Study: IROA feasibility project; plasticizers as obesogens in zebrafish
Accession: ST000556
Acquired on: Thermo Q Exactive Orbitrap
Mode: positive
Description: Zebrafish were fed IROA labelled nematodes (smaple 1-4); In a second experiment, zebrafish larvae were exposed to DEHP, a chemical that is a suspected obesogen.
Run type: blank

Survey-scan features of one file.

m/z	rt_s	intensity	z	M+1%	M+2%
269.171	489	4.0e4	-	-	-
316.212	489	2.6e4	-	-	-
211.169	489	2.4e4	-	-	-
197.117	489	1.8e4	-	-	-
169.122	489	1.6e4	-	-	-
99.055	489	9.2e4	-	-	-
153.138	489	2.4e4	-	-	-
206.117	489	2.0e4	-	-	-
330.203	490	8.5e4	1	21	-
83.038	490	4.3e4	-	-	-
293.190	490	2.7e4	-	-	-
90.548	490	8.4e4	-	-	-
102.060	490	6.6e4	-	-	-
199.094	490	2.3e4	-	-	-
91.524	491	1.0e5	-	-	-
83.536	491	8.2e4	-	-	-
83.517	491	6.3e4	-	-	-
73.532	491	6.0e4	-	-	-
70.514	491	4.1e4	-	-	-
81.540	491	1.6e4	-	-	-
279.156	491	3.6e4	-	-	-
169.086	492	6.0e4	-	-	-
83.517	492	6.5e4	-	-	-
191.068	492	1.9e4	-	-	-
83.536	493	7.5e4	-	-	-
564.358	493	3.9e4	1	38	-
90.504	494	8.3e4	-	-	-
91.504	494	2.5e4	-	-	-
146.499	494	1.7e4	-	-	-
110.009	494	2.5e4	-	-	-
427.185	494	3.1e4	1	28	-
131.533	495	4.0e4	-	-	-
111.055	495	1.7e4	-	-	-
210.111	495	1.6e4	-	-	-
90.503	495	8.1e4	-	-	-
188.128	495	2.6e4	-	-	-
269.135	495	2.6e4	-	-	-
170.118	495	2.7e4	-	-	-
99.506	495	2.4e4	-	-	-
273.954	496	2.1e4	-	-	-
90.507	497	5.6e4	-	-	-
211.094	497	3.4e4	-	-	-
99.558	497	2.4e4	-	-	-
73.532	498	5.6e4	-	-	-
83.037	499	6.2e4	-	-	-
99.526	499	2.4e4	-	-	-
73.532	499	6.5e4	-	-	-
204.966	499	1.6e4	-	-	-
77.998	499	5.2e4	-	-	-
72.009	499	2.7e4	-	-	-
608.383	499	2.1e4	-	-	-
315.687	499	2.1e4	-	-	-
103.061	500	2.2e4	-	-	-
205.083	500	1.6e4	-	-	-
90.550	500	7.5e4	-	-	-
230.153	500	2.4e4	-	-	-
70.514	501	4.0e4	-	-	-
231.122	501	2.9e4	-	-	-
177.114	501	2.1e4	-	-	-
164.557	501	1.6e4	-	-	-
192.102	501	1.9e4	-	-	-
83.517	502	6.6e4	-	-	-
102.005	502	5.8e4	-	-	-
271.115	502	5.6e4	-	-	-
82.518	502	1.9e4	-	-	-
170.125	502	1.9e4	-	-	-
81.070	502	1.7e4	-	-	-
135.117	503	1.7e4	-	-	-
102.007	503	7.0e4	-	-	-
102.028	503	4.3e4	-	-	-
230.138	503	3.5e4	-	-	-
269.135	503	2.3e4	-	-	-
184.123	503	1.6e4	-	-	-
151.112	503	5.6e4	-	-	-
90.008	503	2.0e4	-	-	-
235.093	504	9.8e4	-	-	-
169.122	504	6.8e4	-	-	-
213.111	504	2.4e4	-	-	-
232.133	504	2.1e4	-	-	-
335.221	504	3.6e4	-	-	-
110.009	504	2.5e4	-	-	-
133.101	504	2.3e4	-	-	-
83.536	505	8.1e4	-	-	-
337.699	505	1.9e4	-	-	-
258.169	505	1.6e4	-	-	-
195.993	505	5.0e4	-	-	-
192.102	505	2.1e4	-	-	-
172.133	506	3.2e4	-	-	-
251.185	506	1.2e5	1	14	-
83.517	506	5.1e4	-	-	-
168.109	506	1.1e5	2	26	-
335.211	506	2.2e4	-	-	-
143.070	506	1.6e4	-	-	-
91.524	507	8.9e4	-	-	-
187.096	507	2.2e4	-	-	-
102.062	507	5.9e4	-	-	-
70.514	507	4.0e4	-	-	-
459.255	507	2.9e4	1	35	-
287.088	507	1.7e4	-	-	-
127.075	508	3.6e4	-	-	-
